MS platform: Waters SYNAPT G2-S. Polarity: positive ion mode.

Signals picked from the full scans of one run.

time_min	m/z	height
22.33	193.145	7.4e2
22.33	830.676	5.9e2
22.33	734.537	4.5e2
22.33	379.194	3.9e2
22.41	701.414	1.2e3
22.41	454.213	7.6e2
22.41	614.179	7.2e2
22.41	313.320	6.1e2
22.41	290.206	6.1e2
22.41	570.595	5.4e2
22.41	805.416	5.2e2
22.41	162.899	4.5e2
22.41	837.569	4.3e2
22.47	803.638	1.3e3
22.47	380.294	7.3e2
22.47	498.238	7.2e2
22.47	335.123	6.9e2
22.47	705.501	5.9e2
22.47	556.439	5.0e2
22.47	348.156	5.0e2
22.47	389.197	4.4e2
22.47	198.160	4.4e2
22.47	376.260	3.9e2
22.55	841.654	1.4e3
22.55	827.647	1.1e3
22.55	787.613	9.8e2
22.55	708.127	9.5e2
22.55	811.585	8.6e2
22.55	786.607	6.7e2
22.55	325.211	5.1e2
22.55	304.743	5.0e2
22.55	403.359	4.2e2
22.55	500.154	3.7e2
22.61	702.412	1.2e3
22.61	801.615	8.3e2
22.61	227.180	8.1e2
22.61	280.190	6.1e2
22.61	355.217	5.3e2
22.61	655.377	5.0e2
22.61	309.188	4.6e2
22.61	338.687	4.5e2
22.61	218.109	4.1e2
22.67	816.656	1.1e3
22.67	509.358	8.0e2
22.67	847.702	8.0e2
22.67	801.641	6.7e2
22.67	429.295	5.8e2
22.67	495.264	5.6e2
22.67	552.633	5.0e2
22.67	383.249	4.8e2
22.67	571.268	4.2e2
22.67	696.438	3.7e2
22.75	832.677	1.1e3
22.75	523.300	8.8e2
22.75	322.134	6.0e2
22.75	717.515	5.9e2
22.75	428.371	5.2e2
22.75	815.615	5.0e2
22.75	476.305	5.0e2
22.75	802.628	3.9e2
22.75	812.615	3.6e2
22.81	813.628	8.6e2
22.81	308.189	7.5e2
22.81	649.431	6.3e2
22.81	238.180	6.2e2
22.81	719.512	5.7e2
22.81	614.172	5.6e2
22.81	468.580	4.6e2
22.81	354.284	4.2e2
22.89	120.102	8.7e2
22.89	705.495	8.0e2
22.89	773.568	7.7e2
22.89	835.584	7.4e2
22.89	813.639	7.3e2
22.89	790.585	6.3e2
22.89	824.766	5.7e2
22.89	423.160	5.0e2
22.89	359.238	4.4e2
22.89	586.290	3.3e2
22.95	746.553	6.8e2
22.95	320.291	5.9e2
22.95	711.207	5.6e2
22.95	400.984	5.3e2
22.95	427.387	5.3e2
22.95	389.395	5.1e2
22.95	793.540	5.0e2
22.95	335.341	4.5e2
23.03	489.312	8.5e2
23.03	731.526	5.9e2
23.03	575.497	5.2e2
23.03	777.576	5.2e2
23.09	673.338	8.6e2
23.09	693.448	7.4e2
23.09	135.121	6.7e2
23.09	811.600	5.6e2
23.09	338.687	5.4e2
23.09	652.409	4.9e2
23.15	621.394	9.9e2
23.15	585.281	9.0e2
23.15	179.035	6.3e2
23.15	733.540	6.2e2
23.15	804.660	6.0e2
23.15	814.605	4.9e2
23.15	372.656	4.9e2
23.15	720.508	4.7e2
23.15	389.250	4.4e2
23.15	672.522	4.1e2
23.15	799.619	4.0e2
23.23	664.450	1.6e3
23.23	392.905	5.2e2
23.23	193.170	4.7e2
23.23	119.089	4.2e2
23.29	787.598	1.3e3
23.29	607.389	8.9e2
23.29	849.441	7.9e2
23.29	655.380	5.6e2
23.29	762.567	5.1e2
23.29	223.063	4.7e2
23.29	182.173	4.7e2
23.29	775.585	4.7e2
23.29	467.188	4.5e2
23.29	181.134	3.4e2
23.37	603.523	7.2e2
23.37	495.265	6.4e2
23.37	410.182	5.8e2
23.37	271.152	4.6e2
23.43	707.119	1.3e3
23.43	837.234	1.0e3
23.43	813.598	8.0e2
23.43	719.520	7.8e2
23.43	290.209	7.8e2
23.43	759.549	6.9e2
23.43	523.598	5.7e2
23.43	685.435	5.2e2
23.43	225.162	4.9e2
23.43	389.190	4.7e2
23.43	207.185	4.4e2
23.51	366.159	9.2e2
23.51	567.327	7.1e2
23.51	175.133	6.2e2
23.51	617.435	5.8e2
23.51	250.092	5.0e2
23.51	815.617	5.0e2
23.51	773.614	4.9e2
23.57	789.636	1.4e3
23.57	839.632	7.9e2
23.57	470.577	5.2e2
23.57	748.556	5.0e2
23.57	299.161	4.7e2
23.57	678.481	3.9e2
23.63	439.200	9.1e2
23.63	842.658	8.0e2
23.63	829.676	7.6e2
23.63	454.212	7.0e2
23.63	625.312	5.7e2
23.63	836.767	5.7e2
23.63	260.760	4.9e2
23.71	787.618	9.3e2
23.71	564.357	7.0e2
23.71	393.206	6.7e2
23.71	431.086	6.6e2
23.71	709.127	5.9e2
23.71	828.660	5.0e2
23.71	345.167	4.8e2
23.71	355.220	4.5e2
23.77	561.371	7.9e2
23.77	703.414	6.1e2
23.77	331.150	6.1e2
23.77	101.009	5.4e2
23.77	327.078	5.4e2
23.77	577.334	4.6e2
23.77	677.461	4.5e2
23.77	846.651	3.8e2
23.85	815.635	1.4e3
23.85	268.163	9.4e2
23.85	813.640	9.2e2
23.85	761.564	8.5e2
23.85	503.332	6.5e2
23.85	822.755	6.3e2
23.85	839.611	5.8e2
23.85	600.468	5.8e2
23.85	614.480	3.9e2
23.91	803.645	2.0e3
23.91	844.671	1.2e3
23.91	780.136	1.1e3
23.91	783.148	8.6e2
23.91	457.274	5.9e2
23.91	570.594	5.7e2
23.91	129.102	5.6e2
23.91	429.297	5.0e2
23.91	459.276	5.0e2
23.99	829.663	1.8e3
23.99	499.146	9.8e2
23.99	483.221	8.5e2
23.99	509.362	7.8e2
23.99	789.598	7.1e2
23.99	297.217	6.8e2
23.99	430.242	5.8e2
23.99	705.508	4.7e2
24.05	402.408	4.5e2
24.11	773.571	1.0e3
24.11	220.170	4.5e2
24.19	845.703	1.9e3
24.19	762.207	1.3e3
24.19	745.542	9.7e2
24.19	162.091	6.1e2
24.19	119.089	4.8e2
24.19	630.315	3.9e2
24.25	278.108	5.5e2
24.25	371.325	4.6e2
24.33	837.224	9.6e2
24.33	788.599	9.5e2
24.33	819.672	5.4e2
24.33	747.558	4.9e2
24.33	376.216	4.9e2
24.39	787.585	1.0e3
24.39	761.574	6.2e2
24.39	655.375	5.4e2
24.39	250.192	4.5e2
24.47	383.252	7.1e2
24.53	830.677	1.0e3
24.53	487.512	7.5e2
24.59	789.646	7.0e2
24.59	393.209	6.7e2
24.59	718.529	4.3e2
24.67	813.611	1.7e3
24.67	353.218	5.8e2
24.67	280.188	5.4e2
